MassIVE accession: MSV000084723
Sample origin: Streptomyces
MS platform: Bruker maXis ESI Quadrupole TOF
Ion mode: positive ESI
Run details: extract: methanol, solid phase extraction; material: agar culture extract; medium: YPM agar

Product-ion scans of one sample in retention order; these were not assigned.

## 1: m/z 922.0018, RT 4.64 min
789.983, int 5;
922.006, int 100

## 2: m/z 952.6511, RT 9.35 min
167.108, int 18;
179.144, int 13;
183.139, int 17;
185.118, int 21;
189.128, int 19;
195.139, int 17;
197.155, int 13;
219.175, int 14;
225.150, int 15;
231.123, int 27;
241.145, int 14;
259.205, int 12;
271.154, int 17;
277.215, int 27;
297.169, int 30;
305.210, int 25;
323.221, int 32;
333.243, int 14;
337.200, int 17;
351.252, int 12;
355.211, int 24;
435.273, int 20;
453.283, int 20;
461.322, int 14;
471.294, int 13;
859.577, int 17;
866.597, int 17;
877.584, int 22;
878.590, int 22;
884.606, int 24;
902.617, int 82;
903.622, int 49;
904.625, int 15;
920.629, int 100;
921.631, int 66;
922.633, int 16

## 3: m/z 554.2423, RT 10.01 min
395.250, int 5;
413.273, int 5;
484.248, int 8;
503.266, int 4;
536.235, int 20;
537.235, int 8;
554.245, int 100

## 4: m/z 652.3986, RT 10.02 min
246.146, int 3;
270.184, int 5;
274.140, int 3;
355.173, int 3;
369.225, int 3;
397.219, int 12;
402.260, int 5;
470.282, int 2;
540.364, int 7;
560.257, int 3;
602.364, int 77;
603.368, int 22;
604.371, int 6;
605.363, int 3;
620.375, int 100;
621.379, int 25;
622.382, int 7;
623.383, int 3

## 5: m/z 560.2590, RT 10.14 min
560.261, int 100

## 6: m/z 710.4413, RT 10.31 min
402.261, int 10;
455.259, int 8;
632.415, int 5;
660.408, int 42;
661.408, int 28;
662.412, int 9;
678.417, int 100;
679.422, int 36;
680.421, int 14

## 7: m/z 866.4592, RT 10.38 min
214.046, int 18;
403.247, int 5;
425.226, int 11;
427.240, int 5;
455.231, int 6;
548.287, int 5;
566.308, int 8;
567.310, int 5;
592.285, int 10;
604.279, int 5;
605.282, int 9;
606.283, int 4;
610.295, int 23;
611.298, int 11;
612.300, int 4;
656.317, int 8;
657.397, int 7;
659.410, int 10;
660.414, int 9;
661.418, int 5;
848.444, int 7;
849.456, int 6;
851.463, int 5;
866.462, int 100

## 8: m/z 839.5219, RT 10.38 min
387.249, int 12;
415.244, int 8;
443.239, int 11;
477.245, int 14;
487.227, int 10;
505.239, int 21;
530.307, int 5;
558.304, int 6;
588.311, int 38;
589.316, int 7;
616.307, int 26;
617.308, int 8;
625.404, int 8;
634.313, int 5;
635.389, int 9;
643.418, int 38;
644.418, int 14;
653.400, int 17;
654.402, int 8;
659.410, int 10;
671.410, int 100;
672.413, int 23;
679.376, int 6;
689.421, int 27;
690.429, int 9;
697.390, int 22;
698.393, int 5;
715.401, int 59;
716.404, int 17;
733.412, int 97;
734.414, int 25;
800.491, int 13;
808.458, int 22;
809.462, int 9;
826.467, int 38;
827.469, int 11

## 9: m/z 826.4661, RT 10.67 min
427.281, int 5;
455.274, int 6;
473.285, int 4;
517.275, int 9;
616.313, int 6;
625.397, int 11;
628.347, int 26;
629.342, int 10;
635.390, int 6;
636.391, int 5;
641.396, int 5;
653.401, int 23;
654.404, int 11;
671.412, int 10;
697.391, int 13;
698.396, int 7;
715.401, int 25;
716.407, int 13;
808.458, int 8;
809.463, int 4;
826.469, int 100

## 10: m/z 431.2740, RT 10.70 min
356.263, int 3;
431.276, int 100

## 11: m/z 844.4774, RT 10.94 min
588.313, int 4;
607.396, int 9;
616.307, int 3;
623.391, int 4;
635.391, int 22;
636.393, int 8;
637.398, int 3;
643.416, int 2;
653.401, int 7;
654.406, int 2;
671.413, int 5;
672.412, int 2;
679.380, int 10;
680.384, int 5;
681.388, int 3;
697.391, int 16;
698.393, int 7;
715.402, int 2;
733.410, int 6;
734.416, int 2;
764.468, int 3;
790.448, int 3;
808.458, int 100;
809.462, int 47;
810.465, int 14;
811.468, int 3;
826.468, int 4;
844.479, int 27

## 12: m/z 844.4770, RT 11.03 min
607.395, int 6;
608.398, int 2;
616.307, int 2;
623.390, int 3;
635.390, int 13;
636.393, int 6;
637.396, int 2;
653.401, int 5;
654.403, int 2;
671.413, int 2;
679.380, int 10;
680.383, int 5;
697.389, int 16;
698.393, int 6;
733.410, int 3;
764.467, int 2;
790.448, int 2;
808.458, int 100;
809.461, int 41;
810.465, int 10;
811.468, int 2;
826.469, int 2;
844.478, int 14

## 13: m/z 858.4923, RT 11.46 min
607.395, int 9;
608.394, int 4;
609.396, int 2;
623.389, int 6;
624.392, int 3;
635.389, int 20;
636.392, int 8;
637.398, int 2;
653.401, int 6;
654.410, int 3;
679.380, int 11;
680.381, int 4;
697.389, int 27;
698.394, int 6;
699.401, int 3;
764.474, int 3;
791.462, int 3;
808.458, int 100;
809.462, int 53;
810.466, int 12;
811.469, int 4;
827.473, int 2

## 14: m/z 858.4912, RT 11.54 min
200.952, int 3;
607.393, int 9;
608.400, int 4;
616.301, int 2;
623.393, int 2;
635.389, int 21;
636.391, int 12;
653.398, int 9;
654.403, int 4;
679.378, int 16;
680.383, int 6;
697.390, int 16;
698.394, int 10;
699.396, int 3;
764.467, int 3;
765.471, int 2;
790.446, int 5;
791.455, int 5;
808.459, int 100;
809.463, int 45;
810.466, int 16;
811.470, int 4

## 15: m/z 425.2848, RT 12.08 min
357.140, int 4;
425.286, int 100

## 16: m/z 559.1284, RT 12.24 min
207.033, int 10;
208.034, int 6;
209.031, int 4;
216.943, int 7;
223.064, int 5;
224.066, int 6;
266.999, int 16;
267.997, int 12;
268.998, int 6;
281.051, int 7;
282.054, int 6;
283.048, int 4;
285.011, int 4;
355.068, int 6;
356.071, int 11;
357.068, int 10;
555.365, int 3;
556.383, int 4;
559.130, int 100

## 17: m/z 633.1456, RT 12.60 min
147.067, int 1;
158.965, int 1;
200.953, int 2;
207.033, int 7;
208.034, int 2;
209.031, int 2;
216.942, int 2;
223.065, int 7;
224.065, int 3;
225.063, int 3;
226.951, int 4;
266.998, int 9;
267.999, int 7;
268.996, int 5;
269.997, int 1;
281.051, int 12;
282.051, int 4;
283.049, int 4;
284.046, int 2;
285.009, int 1;
287.010, int 2;
341.016, int 4;
342.017, int 3;
343.016, int 4;
344.013, int 3;
355.069, int 15;
356.069, int 10;
357.066, int 10;
358.068, int 4;
359.024, int 1;
359.067, int 1;
371.104, int 1;
430.088, int 2;
633.149, int 100

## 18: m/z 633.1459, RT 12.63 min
158.966, int 4;
207.034, int 5;
208.035, int 4;
223.064, int 7;
225.062, int 4;
226.953, int 9;
266.999, int 14;
267.998, int 6;
268.997, int 4;
281.050, int 16;
282.051, int 5;
283.050, int 4;
299.059, int 4;
300.060, int 4;
341.018, int 4;
342.015, int 4;
343.017, int 7;
355.069, int 12;
356.068, int 13;
357.066, int 9;
358.067, int 7;
501.327, int 5;
633.148, int 100

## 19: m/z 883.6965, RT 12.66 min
200.955, int 7;
881.704, int 31;
883.701, int 100

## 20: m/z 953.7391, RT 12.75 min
193.018, int 4;
200.954, int 6;
226.952, int 5;
297.298, int 8;
311.310, int 5;
530.420, int 4;
953.742, int 100

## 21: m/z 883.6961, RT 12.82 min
158.967, int 4;
200.953, int 10;
301.211, int 4;
336.928, int 4;
411.184, int 8;
881.702, int 30;
883.700, int 100

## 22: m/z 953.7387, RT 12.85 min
158.964, int 5;
179.004, int 4;
200.954, int 4;
226.953, int 4;
297.295, int 4;
301.211, int 7;
369.199, int 4;
411.188, int 5;
445.328, int 4;
529.427, int 4;
530.422, int 4;
953.745, int 100

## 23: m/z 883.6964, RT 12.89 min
226.953, int 3;
881.702, int 26;
883.701, int 100

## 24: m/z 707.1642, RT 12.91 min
147.068, int 3;
148.069, int 2;
200.952, int 2;
207.033, int 7;
223.064, int 7;
224.063, int 2;
225.061, int 3;
226.952, int 2;
266.999, int 10;
267.999, int 5;
268.997, int 3;
281.051, int 8;
282.051, int 4;
283.048, int 5;
284.047, int 3;
285.012, int 2;
298.081, int 2;
299.065, int 3;
300.063, int 2;
341.017, int 10;
342.017, int 9;
343.015, int 6;
344.016, int 3;
355.069, int 17;
356.069, int 12;
357.067, int 10;
358.065, int 3;
359.028, int 2;
367.298, int 3;
368.904, int 2;
371.100, int 2;
429.087, int 3;
430.089, int 3;
431.087, int 2;
703.209, int 2;
707.166, int 100

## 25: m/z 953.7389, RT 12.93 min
200.955, int 2;
226.949, int 4;
297.297, int 4;
311.308, int 3;
315.305, int 3;
529.423, int 3;
530.429, int 3;
698.614, int 3;
953.744, int 100

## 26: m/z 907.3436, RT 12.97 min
158.967, int 1;
200.953, int 2;
226.951, int 3;
515.191, int 1;
907.347, int 100

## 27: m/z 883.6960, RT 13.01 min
200.954, int 4;
226.951, int 3;
310.928, int 2;
546.867, int 3;
689.240, int 2;
807.322, int 2;
881.611, int 3;
881.704, int 26;
881.781, int 2;
883.700, int 100

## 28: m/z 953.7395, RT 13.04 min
179.002, int 2;
200.953, int 2;
226.952, int 3;
263.092, int 2;
297.298, int 4;
311.310, int 2;
315.305, int 2;
529.425, int 3;
951.827, int 2;
953.743, int 100

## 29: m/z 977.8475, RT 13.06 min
158.965, int 6;
179.004, int 4;
200.950, int 3;
226.952, int 5;
413.265, int 3;
937.850, int 4;
938.860, int 6;
939.864, int 3;
940.857, int 4;
977.852, int 100

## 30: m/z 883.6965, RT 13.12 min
158.967, int 2;
200.952, int 2;
226.953, int 3;
771.665, int 1;
881.705, int 25;
881.826, int 2;
883.700, int 100

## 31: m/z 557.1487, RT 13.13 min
200.954, int 9;
207.033, int 11;
209.032, int 6;
216.942, int 25;
223.064, int 10;
224.065, int 6;
225.044, int 5;
242.947, int 4;
266.999, int 17;
267.999, int 13;
268.997, int 10;
281.050, int 18;
282.054, int 12;
283.051, int 9;
355.068, int 10;
356.071, int 6;
357.068, int 12;
358.068, int 5;
553.874, int 5;
557.150, int 100

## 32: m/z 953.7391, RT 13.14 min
179.002, int 2;
200.953, int 3;
226.952, int 3;
297.296, int 3;
311.312, int 2;
445.334, int 2;
529.427, int 2;
953.744, int 100

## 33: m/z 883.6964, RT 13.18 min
158.966, int 2;
200.953, int 4;
336.930, int 2;
771.677, int 2;
772.660, int 2;
783.684, int 2;
881.703, int 35;
883.699, int 100

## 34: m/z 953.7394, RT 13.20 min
158.966, int 2;
179.003, int 2;
193.052, int 2;
200.952, int 3;
226.952, int 2;
267.036, int 1;
277.149, int 1;
297.295, int 3;
298.302, int 1;
311.314, int 2;
312.313, int 1;
329.323, int 2;
431.283, int 2;
445.331, int 1;
529.427, int 3;
601.482, int 1;
949.821, int 2;
950.822, int 1;
951.565, int 2;
953.743, int 100

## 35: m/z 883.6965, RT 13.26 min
158.968, int 1;
174.954, int 1;
200.953, int 3;
216.942, int 1;
537.394, int 2;
546.867, int 1;
771.670, int 2;
772.675, int 2;
881.704, int 30;
883.700, int 100

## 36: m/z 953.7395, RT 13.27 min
158.966, int 2;
193.055, int 1;
200.955, int 3;
226.952, int 3;
297.297, int 3;
298.301, int 2;
310.926, int 1;
311.314, int 3;
315.310, int 2;
381.389, int 1;
439.215, int 1;
445.333, int 2;
446.338, int 2;
529.432, int 2;
530.428, int 1;
549.194, int 2;
949.825, int 2;
951.729, int 2;
951.822, int 1;
953.744, int 100

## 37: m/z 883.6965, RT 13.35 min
200.953, int 3;
310.927, int 3;
478.879, int 2;
519.385, int 2;
773.669, int 2;
881.703, int 36;
883.701, int 100

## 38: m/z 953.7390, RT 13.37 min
181.000, int 1;
193.054, int 2;
200.954, int 2;
226.952, int 3;
277.149, int 1;
297.297, int 3;
298.299, int 2;
311.313, int 2;
315.306, int 1;
329.243, int 1;
529.424, int 3;
530.431, int 1;
697.623, int 1;
699.617, int 1;
949.832, int 1;
950.823, int 1;
951.824, int 2;
953.743, int 100

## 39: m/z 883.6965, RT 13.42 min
200.953, int 3;
226.954, int 2;
336.924, int 1;
520.390, int 2;
531.429, int 1;
881.704, int 31;
883.700, int 100

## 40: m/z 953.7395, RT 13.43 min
158.967, int 1;
179.003, int 1;
193.056, int 1;
200.952, int 1;
226.952, int 4;
267.034, int 1;
277.147, int 1;
297.296, int 3;
311.314, int 1;
445.335, int 1;
529.428, int 2;
530.429, int 1;
531.429, int 2;
953.743, int 100
